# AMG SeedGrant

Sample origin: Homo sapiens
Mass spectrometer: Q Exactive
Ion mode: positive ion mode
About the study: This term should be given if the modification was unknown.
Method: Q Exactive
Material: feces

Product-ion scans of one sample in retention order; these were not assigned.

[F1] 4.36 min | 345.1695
strong (>30%): 253.1584 281.1533 327.1584 345.1694
medium (5-30%): 89.0601 133.0862 133.1012 147.0803 161.0595 253.1219 291.1948 299.1644 309.1480 328.2043
weak (<5%): 86.0969 107.0858 173.0953 179.1060

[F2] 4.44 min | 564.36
strong (>30%): 89.0602 133.0859 177.1119 547.3320
medium (5-30%): 87.0445 131.0703 221.1381 283.1741
weak (<5%): 175.0968 327.2017

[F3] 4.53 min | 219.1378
strong (>30%): 177.0909 219.1378
medium (5-30%): 163.0752 164.0831 191.1064
weak (<5%): 121.0650

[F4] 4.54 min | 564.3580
strong (>30%): 89.0602 133.0859 177.1119 547.3315
medium (5-30%): 86.0969 87.0445 102.0679 131.0705 175.0958 221.1381 229.1543 564.3560
weak (<5%): 503.3083

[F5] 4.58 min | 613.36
strong (>30%): 180.1017 305.1855

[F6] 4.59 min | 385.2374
strong (>30%): 339.2316 367.2268 385.2336
medium (5-30%): 95.0860 145.1013 321.2205 349.2159
weak (<5%): 89.0602 309.1849 331.2014

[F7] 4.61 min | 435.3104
strong (>30%): 363.2680 381.2782 399.2891 417.2994
medium (5-30%): 89.0602 95.0860 98.9846 121.1012 133.0859 161.1325 177.1119 207.1127 215.1270 229.1570 255.1750 257.1896 273.1847 345.2572

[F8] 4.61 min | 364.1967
strong (>30%): 149.0960 167.1066 227.1275
medium (5-30%): 107.0859 121.1013 275.2000 287.1482 293.2107 311.2209

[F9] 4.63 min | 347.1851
strong (>30%): 329.1743
medium (5-30%): 187.1479 233.1534 265.1583 275.2003 283.1689 293.2105 311.2210 347.1854
weak (<5%): 311.1647

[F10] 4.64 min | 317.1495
strong (>30%): 229.1334 257.1281 271.1436 289.1541 299.1385 317.1489
medium (5-30%): 255.1486 263.1634 299.1978
weak (<5%): 86.0969 152.0704 281.1728

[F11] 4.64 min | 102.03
strong (>30%): 79.0184 88.0236
weak (<5%): 84.0449 97.0288

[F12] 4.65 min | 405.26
strong (>30%): 341.2467 351.2314 369.2421 387.2523
medium (5-30%): 305.2262 323.2364 333.2198

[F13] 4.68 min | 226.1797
strong (>30%): 180.1745 226.1799
medium (5-30%): 81.0704 83.0861 95.0859 97.1016 107.0857 121.1012 163.1479 173.1325 181.1584 198.1848
weak (<5%): 93.0704 111.0806 124.1121 126.0551 190.1584 208.1691

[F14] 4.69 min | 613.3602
strong (>30%): 180.1017
medium (5-30%): 305.1855 613.3552

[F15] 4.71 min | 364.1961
strong (>30%): 107.0858 149.0960 167.1065 227.1275
medium (5-30%): 121.1014 287.1483

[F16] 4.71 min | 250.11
strong (>30%): 182.0494 250.1117
medium (5-30%): 194.0494

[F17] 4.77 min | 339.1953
strong (>30%): 121.0649 135.0804 147.0803 265.1582 293.1895 339.1956
medium (5-30%): 109.1014 131.0855 159.1168 161.0959 171.0802 173.0959 177.1272 203.1428 225.1272 253.1584 311.1999 321.1839

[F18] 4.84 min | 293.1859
strong (>30%): 168.1018
medium (5-30%): 108.0812 150.0914 275.1739 275.2007 293.1859
weak (<5%): 126.0916

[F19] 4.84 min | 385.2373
strong (>30%): 339.2314 367.2261 385.2335
medium (5-30%): 95.0859 107.0859 193.0489 321.2213 341.0657 349.2143
weak (<5%): 133.0857

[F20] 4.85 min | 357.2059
strong (>30%): 265.1583 339.1951
medium (5-30%): 121.0649 131.0856 135.0804 147.0803 159.1166 173.0958 177.1271 203.1427 225.1276 241.1223 253.1590 293.1893 311.2000 321.1842 357.2087
weak (<5%): 109.1015

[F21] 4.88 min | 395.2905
strong (>30%): 359.2685 377.2793 395.2893
medium (5-30%): 87.0922 88.0761 89.0601 143.1067 199.1325 245.1903 273.1840 330.2426 360.2510
weak (<5%): 81.0702 133.0857 270.1472 377.2377

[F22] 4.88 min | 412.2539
strong (>30%): 143.1066
medium (5-30%): 182.1175 199.1329
weak (<5%): 154.1229

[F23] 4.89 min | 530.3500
strong (>30%): 143.1066
medium (5-30%): 89.0602 133.0859 513.3264 530.3536

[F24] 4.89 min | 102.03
strong (>30%): 79.0185 88.0236

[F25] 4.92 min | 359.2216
strong (>30%): 313.2157 359.2213
medium (5-30%): 97.0651 109.0650 295.2051 341.2106
weak (<5%): 109.1014 171.1166 233.1535 255.1738 267.1737 277.1945 285.1845

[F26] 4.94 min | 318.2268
strong (>30%): 237.1845 265.1794 283.1901
medium (5-30%): 109.1013 139.0751 153.0907 201.1634 219.1741 247.1694 301.2002
weak (<5%): 81.0704 89.0604 95.0859 135.1166

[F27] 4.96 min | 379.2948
strong (>30%): 361.2844 379.2950
medium (5-30%): 245.1892 273.1845 290.2104 344.2578

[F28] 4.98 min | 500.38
strong (>30%): 117.0912 175.1327 233.1745 483.3522
medium (5-30%): 115.0755 143.1066 251.1852 291.2163 309.2264 500.3857
weak (<5%): 89.0601

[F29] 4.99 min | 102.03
strong (>30%): 79.0184 88.0236

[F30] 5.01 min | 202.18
strong (>30%): 174.1851 184.1695 202.1799
medium (5-30%): 156.1746
